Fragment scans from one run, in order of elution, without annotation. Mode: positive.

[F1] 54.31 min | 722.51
idx;MZ;Intensity
1;184.0929;14
2;185.0867;4
3;359.2709;32
4;362.2631;4
5;364.2903;100
6;581.5631;4
7;704.5722;18

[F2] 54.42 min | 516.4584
idx;MZ;Intensity
1;107.0335;6
2;117.0176;42
3;135.0282;100
4;204.1023;6
5;224.8315;6
6;238.7802;5
7;259.9103;5
8;359.2954;6

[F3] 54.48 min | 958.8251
idx;MZ;Intensity
1;255.2614;16
2;307.3377;80
3;308.3041;100
4;309.2566;78
5;409.4882;16
6;605.6903;14
7;633.6314;14
8;926.1472;21
9;940.9202;58
10;941.7944;49

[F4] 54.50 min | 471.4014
idx;MZ;Intensity
1;89.0841;4
2;135.0173;36
3;201.1364;4
4;247.1562;27
5;359.2189;100

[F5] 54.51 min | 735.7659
idx;MZ;Intensity
1;184.0724;100
2;185.0758;6
3;186.0768;4
4;361.2718;5
5;368.3869;44
6;369.3902;44
7;387.2877;4

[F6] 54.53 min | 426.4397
idx;MZ;Intensity
1;179.0973;47
2;195.0972;22
3;247.1155;26
4;259.2201;61
5;261.1532;50
6;329.2481;36
7;370.3866;38
8;384.4626;14
9;408.4524;100
10;409.4887;40

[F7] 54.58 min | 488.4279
idx;MZ;Intensity
1;236.2059;3
2;250.2649;25
3;348.3999;7
4;388.3357;4
5;404.4436;3
6;430.4420;4
7;432.4628;14
8;461.7522;5
9;470.4902;24
10;471.4705;100

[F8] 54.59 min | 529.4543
idx;MZ;Intensity
1;165.1221;6
2;189.1459;7
3;207.1614;4
4;217.0596;18
5;221.1735;4
6;412.4266;30
7;466.5074;10
8;473.4395;11
9;511.4908;100
10;512.4544;11

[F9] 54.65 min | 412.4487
idx;MZ;Intensity
1;156.1740;11
2;184.2053;2
3;212.2363;11
4;240.2675;11
5;268.2990;2
6;296.3298;12
7;300.3245;1
8;356.3874;3
9;394.4390;8
10;412.4492;100

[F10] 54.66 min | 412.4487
idx;MZ;Intensity
1;156.1956;25
2;240.3026;32
3;268.2677;6
4;301.1353;14
5;340.2945;5
6;356.4351;100

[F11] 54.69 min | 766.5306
idx;MZ;Intensity
1;95.0848;5
2;119.0850;4
3;121.1006;3
4;135.1163;3
5;184.0726;100
6;203.1787;6
7;265.2515;5
8;330.2780;3
9;339.2879;32
10;625.5161;48

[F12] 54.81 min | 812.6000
idx;MZ;Intensity
1;184.0407;100
2;185.0358;22
3;186.0575;6
4;207.9706;5
5;605.6045;7
6;627.5662;10
7;714.7199;4
8;725.5813;7
9;753.5778;5

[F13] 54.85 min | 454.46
idx;MZ;Intensity
1;114.0907;64
2;336.3608;82
3;352.3923;42
4;354.3714;19
5;380.4218;16
6;394.4024;100
7;398.3954;23
8;424.4496;28
9;436.4498;24
10;454.4533;25

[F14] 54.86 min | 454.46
idx;MZ;Intensity
1;123.1330;8
2;167.1533;8
3;394.4670;100
4;396.4128;6
5;398.4754;13
6;419.4752;89
7;437.4588;63

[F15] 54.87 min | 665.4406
idx;MZ;Intensity
1;95.0844;7
2;109.1002;5
3;184.0725;12
4;309.2772;29
5;310.2819;4
6;371.0448;100
7;496.2683;7
8;497.2691;15
9;553.3411;9
10;609.3904;6

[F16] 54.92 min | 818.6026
idx;MZ;Intensity
1;184.0200;100
2;633.6225;43
3;677.5671;13
4;759.5354;9

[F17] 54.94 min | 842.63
idx;MZ;Intensity
1;124.9990;3
2;184.0725;100
3;311.2928;18
4;657.5737;26

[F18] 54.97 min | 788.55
idx;MZ;Intensity
1;184.0566;9
2;603.5478;100
3;647.5316;20
4;729.4955;27
5;745.4979;19

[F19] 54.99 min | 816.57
idx;MZ;Intensity
1;184.0349;31
2;550.3735;4
3;630.6996;5
4;631.6254;100
5;675.6264;68
6;757.5885;4

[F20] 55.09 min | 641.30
idx;MZ;Intensity
1;267.2494;51
2;309.2764;45
3;310.3046;5
4;340.0474;21
5;511.6171;5
6;584.5468;6
7;585.4429;50
8;622.8274;25
9;623.6765;50
10;624.3564;100

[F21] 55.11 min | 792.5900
idx;MZ;Intensity
1;184.0750;33
2;606.6011;4
3;607.5962;20
4;651.5790;100
5;734.6122;4

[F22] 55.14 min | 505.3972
idx;MZ;Intensity
1;109.0730;5
2;179.2054;4
3;207.2213;4
4;407.3926;4
5;447.3927;4
6;449.4071;17
7;459.5058;7
8;469.5076;12
9;487.4796;100
10;488.5149;18

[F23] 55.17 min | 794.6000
idx;MZ;Intensity
1;184.0856;100
2;185.0534;15
3;186.0526;5
4;611.6183;11
5;651.7152;4
6;652.6550;5
7;653.6284;38
8;735.5637;62

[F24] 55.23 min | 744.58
idx;MZ;Intensity
1;184.0890;100
2;601.6447;7
3;602.6590;14
4;603.6076;96

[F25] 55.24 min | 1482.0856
idx;MZ;Intensity
1;716.6176;45
2;734.6582;73
3;735.7252;83
4;736.6868;80
5;746.7947;76
6;747.7452;100
7;748.6958;82
8;749.6934;74
9;762.7682;28
10;766.7948;49

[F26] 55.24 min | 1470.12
idx;MZ;Intensity
1;98.9834;4
2;124.9991;12
3;184.0724;100
4;185.0760;12

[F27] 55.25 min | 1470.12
idx;MZ;Intensity
1;734.6810;59
2;735.6705;100
3;736.6630;55
4;748.6628;8
5;749.6891;17
6;750.7020;9
7;918.7935;7
8;919.7726;5
9;1411.2050;6

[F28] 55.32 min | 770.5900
idx;MZ;Intensity
1;184.0709;100
2;185.0251;26
3;186.0201;8
4;629.5577;8
5;647.4814;5
6;727.5201;43

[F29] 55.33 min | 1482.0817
idx;MZ;Intensity
1;716.5529;20
2;734.6766;61
3;735.6255;91
4;736.6160;59
5;746.6222;52
6;747.6095;100
7;748.6268;72
8;749.6896;15
9;761.6885;20
10;766.6686;21

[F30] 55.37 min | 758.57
idx;MZ;Intensity
1;184.0301;100
2;574.5297;5
3;575.5441;3
4;697.6967;6
5;698.5766;47
6;699.5503;25

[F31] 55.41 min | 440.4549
idx;MZ;Intensity
1;384.2787;13
2;422.4725;100
3;423.4998;4

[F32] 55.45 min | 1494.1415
idx;MZ;Intensity
1;734.6329;93
2;748.6283;13
3;760.6172;100
4;774.6633;14
5;917.6735;6
6;943.7004;6
7;1435.0970;6

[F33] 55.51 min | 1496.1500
idx;MZ;Intensity
1;734.7126;56
2;735.7168;91
3;736.6823;48
4;749.7227;14
5;760.7584;56
6;761.7311;100
7;762.6874;53
8;775.7455;13
9;776.7272;9
10;1437.2433;10

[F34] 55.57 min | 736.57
idx;MZ;Intensity
1;184.0726;100
2;185.0761;25
3;186.0768;10

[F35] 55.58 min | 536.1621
idx;MZ;Intensity
1;147.0651;16
2;149.0443;46
3;221.0835;13
4;281.0501;100
5;299.0607;66
6;326.9647;13
7;341.0165;16
8;344.9752;16
9;359.0273;11
10;415.0353;52

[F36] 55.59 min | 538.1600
idx;MZ;Intensity
1;147.0650;27
2;149.0443;85
3;151.0410;25
4;281.0502;85
5;282.0505;40
6;283.0472;100
7;299.0605;58
8;300.0607;26
9;301.0579;66
10;417.0334;61

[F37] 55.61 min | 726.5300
idx;MZ;Intensity
1;361.3049;18
2;362.3387;29
3;363.3654;19
4;364.3297;75
5;365.2961;100
6;366.2753;49
7;585.5419;3
8;707.6166;8
9;708.6030;33

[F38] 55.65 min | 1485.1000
idx;MZ;Intensity
1;716.7996;39
2;717.8054;47
3;718.7535;85
4;719.7371;72
5;766.8040;71
6;767.8287;100
7;768.6635;33
8;769.7719;53
9;783.6971;41
10;901.7699;32

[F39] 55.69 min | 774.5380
idx;MZ;Intensity
1;91.0535;7
2;93.0692;7
3;119.0850;7
4;131.0850;7
5;184.0726;65
6;185.0761;12
7;198.0882;10
8;292.2989;13
9;385.2722;100
10;390.2750;26

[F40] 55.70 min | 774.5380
idx;MZ;Intensity
1;184.0667;6
2;385.2758;30
3;390.2627;100
4;633.5417;5
5;756.5472;16

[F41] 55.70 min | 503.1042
idx;MZ;Intensity
1;147.0649;34
2;149.0441;100
3;221.0833;24
4;281.0498;88
5;299.0605;62
6;326.9640;31
7;341.0164;19
8;344.9752;32
9;359.0258;14
10;415.0352;50

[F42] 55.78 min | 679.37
idx;MZ;Intensity
1;305.3113;16
2;322.0054;38
3;323.3000;88
4;623.4370;17
5;660.0356;4
6;661.2969;13
7;662.3956;100

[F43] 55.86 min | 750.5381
idx;MZ;Intensity
1;266.3068;3
2;361.3229;18
3;364.3056;100
4;365.2805;8
5;366.2900;4
6;386.4392;3
7;387.3667;44
8;390.2903;75
9;609.5868;42
10;732.6596;30

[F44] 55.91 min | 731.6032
idx;MZ;Intensity
1;184.0791;82
2;589.7620;11
3;590.6127;100
4;607.5770;3
5;713.6836;11

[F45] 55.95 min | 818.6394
idx;MZ;Intensity
1;184.1067;100
2;552.4166;10
3;631.6899;4
4;632.9819;5
5;633.6888;57
6;677.6417;93
7;759.7162;17
8;760.7230;18

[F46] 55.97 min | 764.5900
idx;MZ;Intensity
1;124.9992;5
2;184.0726;100
3;185.0761;40
4;186.0769;45
5;187.0806;9

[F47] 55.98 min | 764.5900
idx;MZ;Intensity
1;184.0465;100
2;185.0702;52
3;186.0439;64
4;187.0195;13
5;623.5662;5

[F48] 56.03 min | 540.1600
idx;MZ;Intensity
1;149.0442;69
2;151.0409;56
3;281.0497;33
4;282.0503;31
5;283.0470;100
6;284.0477;39
7;285.0441;45
8;301.0575;73
9;303.0547;33
10;419.0306;50

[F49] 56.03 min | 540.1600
idx;MZ;Intensity
1;283.0553;7
2;285.1022;3
3;507.0711;39
4;522.1360;6
5;523.1140;100

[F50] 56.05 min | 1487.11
idx;MZ;Intensity
1;718.7167;65
2;719.7281;64
3;732.5021;27
4;768.7308;69
5;769.6186;74
6;782.8044;16
7;884.6243;100
8;910.7438;70
9;951.5725;16
10;1428.1259;21

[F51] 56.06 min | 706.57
idx;MZ;Intensity
1;184.0849;100
2;266.3011;31

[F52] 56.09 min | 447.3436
idx;MZ;Intensity
1;99.0953;21
2;141.1529;89
3;149.0070;6
4;288.0366;5
5;289.1656;100
6;307.3051;29

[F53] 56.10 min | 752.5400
idx;MZ;Intensity
1;364.3071;56
2;365.2771;67
3;366.2956;33
4;388.3150;28
5;389.3337;21
6;390.3073;67
7;391.3075;100
8;392.2989;53
9;611.5925;30
10;734.6279;59

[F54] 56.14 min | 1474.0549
idx;MZ;Intensity
1;364.4026;41
2;688.9342;28
3;706.7379;100
4;720.8842;18
5;724.6730;72
6;750.6454;70
7;756.5579;23
8;768.6896;97
9;1207.8076;24
10;1400.1287;19

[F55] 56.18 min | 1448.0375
idx;MZ;Intensity
1;361.2534;7
2;364.2436;23
3;583.5006;9
4;706.5497;5
5;724.5182;100
6;946.1608;3
7;946.8221;19

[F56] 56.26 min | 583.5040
idx;MZ;Intensity
1;203.2220;9
2;267.1591;8
3;269.2482;18
4;277.2469;9
5;279.2765;90
6;285.2194;15
7;491.4905;13
8;509.5515;10
9;527.3825;100
10;565.5192;41

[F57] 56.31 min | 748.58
idx;MZ;Intensity
1;184.0694;100
2;364.3213;44
3;385.3053;16
4;704.5899;5
5;705.5955;5
6;730.6165;8

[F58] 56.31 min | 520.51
idx;MZ;Intensity
1;252.2677;11
2;264.2673;100
3;282.2780;19
4;502.4963;4
5;520.5047;7

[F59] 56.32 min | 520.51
idx;MZ;Intensity
1;264.2862;100
2;282.2809;10
3;490.5265;16
4;502.5339;92
5;504.1276;4

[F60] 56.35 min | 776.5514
idx;MZ;Intensity
1;387.3447;37
2;390.2766;100
3;391.2351;5
4;591.5762;4
5;635.5637;33
6;758.6034;15

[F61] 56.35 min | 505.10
idx;MZ;Intensity
1;149.0441;100
2;151.0410;28
3;281.0499;45
4;283.0473;62
5;299.0598;35
6;301.0575;37
7;328.9613;31
8;346.9731;40
9;417.0319;72
10;445.2675;38

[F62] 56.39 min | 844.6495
idx;MZ;Intensity
1;184.1519;9
2;659.6726;100
3;703.6544;12
4;785.6924;7
5;786.7238;28

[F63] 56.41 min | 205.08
idx;MZ;Intensity
1;141.0193;57
2;192.9789;84
3;194.9940;100

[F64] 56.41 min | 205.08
idx;MZ;Intensity
1;135.1774;5
2;149.1197;100
3;177.1336;4
4;195.1636;12

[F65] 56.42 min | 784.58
idx;MZ;Intensity
1;184.0614;100
2;185.0496;4
3;600.5636;14
4;601.5374;9
5;723.6814;11
6;724.5924;94
7;725.5562;57
8;766.7293;3

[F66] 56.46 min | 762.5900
idx;MZ;Intensity
1;184.1192;100
2;185.0412;29
3;186.0905;11
4;378.2890;4

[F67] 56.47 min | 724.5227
idx;MZ;Intensity
1;361.3241;30
2;364.2946;100
3;706.5948;16

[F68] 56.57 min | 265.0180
idx;MZ;Intensity
1;248.9905;1
2;249.9940;1
3;265.0186;100

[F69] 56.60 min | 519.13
idx;MZ;Intensity
1;281.0634;47
2;299.0479;16
3;461.5491;4
4;501.6118;7
5;503.1429;100

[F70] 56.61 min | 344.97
idx;MZ;Intensity
1;123.0928;57
2;145.1558;54
3;193.2444;44
4;217.1023;72
5;227.2535;44
6;242.1878;32
7;258.0919;33
8;285.0669;35
9;309.1873;99
10;326.8331;100

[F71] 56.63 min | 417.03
idx;MZ;Intensity
1;135.0831;7
2;137.0412;6
3;327.1826;19
4;328.0733;19
5;329.0492;100
6;330.2756;18
7;345.3608;9
8;347.0729;23
9;399.4583;16
10;400.3936;8

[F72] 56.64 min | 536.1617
idx;MZ;Intensity
1;147.0649;15
2;149.0441;46
3;221.0835;13
4;281.0498;100
5;299.0604;65
6;326.9641;12
7;341.0161;16
8;344.9749;16
9;359.0267;10
10;415.0349;51

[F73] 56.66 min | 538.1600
idx;MZ;Intensity
1;147.0651;26
2;149.0441;69
3;151.0407;20
4;281.0498;94
5;282.0502;43
6;283.0471;100
7;299.0605;57
8;300.0602;28
9;301.0575;65
10;417.0331;89

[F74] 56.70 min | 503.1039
idx;MZ;Intensity
1;147.0650;28
2;149.0443;78
3;221.0834;22
4;264.2674;100
5;265.2709;19
6;281.0499;74
7;299.0605;49
8;326.9650;24
9;344.9749;28
10;415.0353;40

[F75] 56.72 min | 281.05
idx;MZ;Intensity
1;265.0183;1
2;266.9968;1
3;281.0500;100

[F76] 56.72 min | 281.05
idx;MZ;Intensity
1;149.1678;4
2;150.1079;15
3;151.1264;23
4;181.2189;4
5;205.1608;31
6;206.1699;27
7;207.0926;100
8;263.1812;40
9;264.1631;8
10;266.9557;11

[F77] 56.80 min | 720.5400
idx;MZ;Intensity
1;184.0725;100
2;185.0760;10
3;186.0769;4
4;280.2988;5
5;578.5203;4
6;579.5233;30

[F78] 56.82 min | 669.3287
idx;MZ;Intensity
1;277.2872;9
2;295.2463;78
3;339.9941;26
4;650.6198;6
5;652.2347;100

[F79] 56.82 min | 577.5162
idx;MZ;Intensity
1;95.0848;100
2;97.1005;42
3;107.0849;16
4;109.1006;64
5;111.1162;18
6;121.1006;36
7;123.1163;29
8;135.1163;38
9;149.1319;17
10;577.5165;31

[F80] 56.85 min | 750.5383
idx;MZ;Intensity
1;95.0848;13
2;119.0849;19
3;133.1006;15
4;184.0726;58
5;203.1786;19
6;292.2986;21
7;361.2719;100
8;364.2588;14
9;387.2874;78
10;390.2749;41

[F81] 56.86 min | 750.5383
idx;MZ;Intensity
1;184.0758;5
2;361.2767;24
3;364.2543;51
4;387.2995;20
5;390.2870;100
6;392.3025;7
7;609.5262;5
8;732.5980;24

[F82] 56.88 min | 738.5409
idx;MZ;Intensity
1;95.0848;13
2;119.0850;19
3;121.1005;14
4;129.0541;14
5;133.1007;14
6;203.1787;23
7;280.2986;30
8;361.2720;100
9;378.2751;41
10;389.3036;21

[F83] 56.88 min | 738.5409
idx;MZ;Intensity
1;350.3197;8
2;361.3276;25
3;378.3091;100
4;389.3947;4
5;390.3169;5
6;720.6553;17

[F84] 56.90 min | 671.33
idx;MZ;Intensity
1;277.3216;4
2;295.2999;36
3;296.3636;16
4;297.3127;23
5;340.0338;6
6;341.1167;5
7;342.0320;13
8;652.7323;4
9;654.2105;100

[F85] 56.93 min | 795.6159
idx;MZ;Intensity
1;184.0439;100
2;185.0380;8
3;653.6389;6
4;654.6827;16
5;655.6343;61
6;737.5977;10

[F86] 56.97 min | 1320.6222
idx;MZ;Intensity
1;611.6942;20
2;629.8545;36
3;630.7337;29
4;631.5795;16
5;810.7741;47
6;811.8091;23
7;954.8058;33
8;955.9442;31
9;1116.9172;37
10;1117.8546;100

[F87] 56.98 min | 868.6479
idx;MZ;Intensity
1;95.0842;5
2;128.0076;4
3;135.8672;3
4;184.0725;100
5;246.0882;8
6;307.2614;21
7;309.2777;15
8;504.3471;8
9;587.7630;4
10;683.5916;32

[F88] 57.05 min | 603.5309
idx;MZ;Intensity
1;95.0848;67
2;97.1005;37
3;109.1006;47
4;111.1162;21
5;121.1006;49
6;135.1163;48
7;149.1318;26
8;247.2410;22
9;265.2514;50
10;603.5319;100

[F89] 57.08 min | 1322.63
idx;MZ;Intensity
1;774.6601;13
2;782.7188;46
3;812.7869;100
4;956.8163;14
5;1021.2626;13
6;1118.1564;19
7;1118.8674;33
8;1120.0387;18
9;1186.5414;13
10;1293.4473;18

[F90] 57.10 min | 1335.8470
idx;MZ;Intensity
1;786.7750;25
2;796.6053;28
3;912.0240;27
4;952.8259;38
5;970.8315;31
6;1096.8304;27
7;1114.8098;36
8;1132.9133;65
9;1246.2333;21
10;1317.9269;100

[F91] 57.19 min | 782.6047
idx;MZ;Intensity
1;184.0672;100
2;599.5519;17
3;627.6617;4
4;641.5795;72
5;722.6467;4
6;723.5655;92
7;739.5782;4

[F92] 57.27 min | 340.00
idx;MZ;Intensity
1;91.0079;9
2;105.0236;6
3;107.0534;4
4;121.0185;6
5;130.9909;100
6;196.9825;11
7;218.9841;6
8;230.0194;7
9;276.0416;56
10;340.0033;36

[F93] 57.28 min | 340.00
idx;MZ;Intensity
1;104.1337;13
2;131.0130;9
3;218.9512;13
4;263.0673;28
5;265.2507;16
6;276.0268;100
7;284.3159;6
8;304.3156;7
9;321.3572;13
10;322.3913;19

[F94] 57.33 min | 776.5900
idx;MZ;Intensity
1;184.0770;41
2;185.0844;12
3;186.0676;5
4;364.2473;17
5;387.3265;29
6;390.2848;100
7;413.3123;7
8;416.3069;15
9;635.6243;6
10;758.5690;18

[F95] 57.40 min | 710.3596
idx;MZ;Intensity
1;199.0860;25
2;267.3361;60
3;283.2296;77
4;297.3030;57
5;311.2911;30
6;653.6307;31
7;654.6631;75
8;667.6077;24
9;692.7209;100
10;693.7197;38

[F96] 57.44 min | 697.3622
idx;MZ;Intensity
1;283.2395;32
2;305.2547;14
3;323.2289;84
4;339.9634;15
5;573.5914;21
6;599.6062;15
7;641.4864;36
8;662.7075;27
9;679.4246;74
10;680.3270;100

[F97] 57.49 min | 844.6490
idx;MZ;Intensity
1;184.0724;100
2;281.2458;42
3;283.2617;8
4;307.2622;4
5;309.2771;46
6;659.5906;12
7;703.5630;6

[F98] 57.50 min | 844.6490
idx;MZ;Intensity
1;184.0620;6
2;281.2003;14
3;657.7797;3
4;659.6159;100
5;703.6409;43
6;785.6184;5
7;786.7499;17

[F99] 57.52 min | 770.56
idx;MZ;Intensity
1;184.0684;24
2;627.6428;7
3;628.7422;22
4;629.6258;100

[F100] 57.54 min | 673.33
idx;MZ;Intensity
1;295.3309;7
2;296.3263;17
3;297.3551;25
4;342.0556;7
5;343.0673;5
6;344.1696;4
7;637.8434;4
8;654.9494;11
9;656.1794;100
10;656.8710;3

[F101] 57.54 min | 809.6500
idx;MZ;Intensity
1;184.0558;100
2;625.6495;4
3;626.6729;6
4;749.6302;19
5;750.6429;38
6;751.6815;5
7;791.7770;11

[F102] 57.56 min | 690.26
idx;MZ;Intensity
1;121.0421;3
2;184.0725;100
3;224.2383;3
4;471.9068;4
5;549.5320;4
6;577.3462;8
7;578.3385;6
8;633.4056;13
9;634.4089;9
10;683.9551;3

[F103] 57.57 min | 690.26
idx;MZ;Intensity
1;184.1527;34
2;364.2927;7
3;377.3846;7
4;379.3045;6
5;549.5225;100
6;633.4910;52
7;634.5087;37
8;671.7360;23
9;672.6842;35
10;673.5632;16

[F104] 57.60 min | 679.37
idx;MZ;Intensity
1;305.2783;10
2;321.9955;70
3;323.2983;55
4;623.4313;12
5;660.1593;3
6;661.0278;5
7;662.2375;100

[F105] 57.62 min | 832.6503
idx;MZ;Intensity
1;184.0386;14
2;269.2846;5
3;309.2887;7
4;647.5256;7
5;649.5695;14
6;691.6368;14
7;772.9386;6
8;773.6280;100
9;774.6193;17
10;789.5789;10

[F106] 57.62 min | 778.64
idx;MZ;Intensity
1;124.9991;3
2;184.0725;100
3;185.0760;39
4;186.0768;39
5;187.0800;8
6;387.2876;4
7;388.2909;7
8;389.2954;5

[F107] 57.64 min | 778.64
idx;MZ;Intensity
1;184.0493;9
2;387.3013;11
3;388.3017;17
4;389.3434;13
5;390.2881;45
6;391.2719;55
7;392.2581;35
8;421.4133;8
9;637.5992;100
10;760.6177;20

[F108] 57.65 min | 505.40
idx;MZ;Intensity
1;109.1115;7
2;165.1523;5
3;193.2167;6
4;235.2468;6
5;393.2836;14
6;447.4960;7
7;449.4915;7
8;459.6741;7
9;477.4661;6
10;487.5028;100

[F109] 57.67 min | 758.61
idx;MZ;Intensity
1;184.0763;100
2;292.2951;3
3;603.5649;18
4;617.5520;13
5;699.5192;20
6;758.6144;8

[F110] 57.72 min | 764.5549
idx;MZ;Intensity
1;184.0701;10
2;361.2962;16
3;378.2646;100
4;387.2737;43
5;404.2844;77
6;579.5726;13
7;623.6572;9
8;746.5937;26

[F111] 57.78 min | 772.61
idx;MZ;Intensity
1;184.0237;100
2;185.0265;20
3;186.0666;7
4;630.5247;4
5;631.5688;22
6;729.5019;7
7;772.6157;4

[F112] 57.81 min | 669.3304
idx;MZ;Intensity
1;295.3110;65
2;340.0033;23
3;650.4650;4
4;652.2423;100

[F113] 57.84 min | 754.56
idx;MZ;Intensity
1;266.2829;4
2;267.2865;4
3;363.2885;5
4;364.2661;14
5;365.2646;18
6;366.2651;8
7;389.3036;49
8;390.3069;100
9;391.3100;74
10;613.5545;7

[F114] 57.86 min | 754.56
idx;MZ;Intensity
1;364.3298;80
2;365.2868;100
3;366.2632;49
4;389.3376;22
5;390.3287;54
6;391.3202;46
7;392.3022;9
8;613.6245;41
9;735.6771;5
10;736.6550;39

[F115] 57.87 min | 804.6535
idx;MZ;Intensity
1;95.0846;4
2;184.0725;100
3;185.0763;26
4;186.0770;25
5;187.0803;5
6;619.5658;11

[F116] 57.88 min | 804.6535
idx;MZ;Intensity
1;184.0556;10
2;390.2859;6
3;391.3715;8
4;443.4128;6
5;619.6372;100
6;663.6336;52
7;745.6004;12
8;746.6792;38
9;761.6378;7
10;786.8900;12

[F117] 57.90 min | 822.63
idx;MZ;Intensity
1;184.0511;100
2;185.0759;4
3;639.6921;8
4;680.6417;3
5;681.6330;29
6;763.5782;56

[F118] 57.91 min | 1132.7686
idx;MZ;Intensity
1;610.6172;6
2;628.7061;70
3;646.7031;15
4;720.7684;6
5;721.8175;8
6;790.8561;7
7;808.8276;4
8;952.9283;23
9;970.6421;18
10;1114.9294;100

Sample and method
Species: Homo sapiens
MS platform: LTQ Orbitrap Velos
Study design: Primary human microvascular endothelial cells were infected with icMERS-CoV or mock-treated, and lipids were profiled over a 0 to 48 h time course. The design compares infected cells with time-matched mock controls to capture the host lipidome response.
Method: lipidomics, positive mode, HSS T3 column, LTQ Orbitrap Velos
Extract: MPLEx chloroform phase (lipids)
Material: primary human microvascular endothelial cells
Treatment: icMERS-CoV infection
Time: 0 h
Dataset: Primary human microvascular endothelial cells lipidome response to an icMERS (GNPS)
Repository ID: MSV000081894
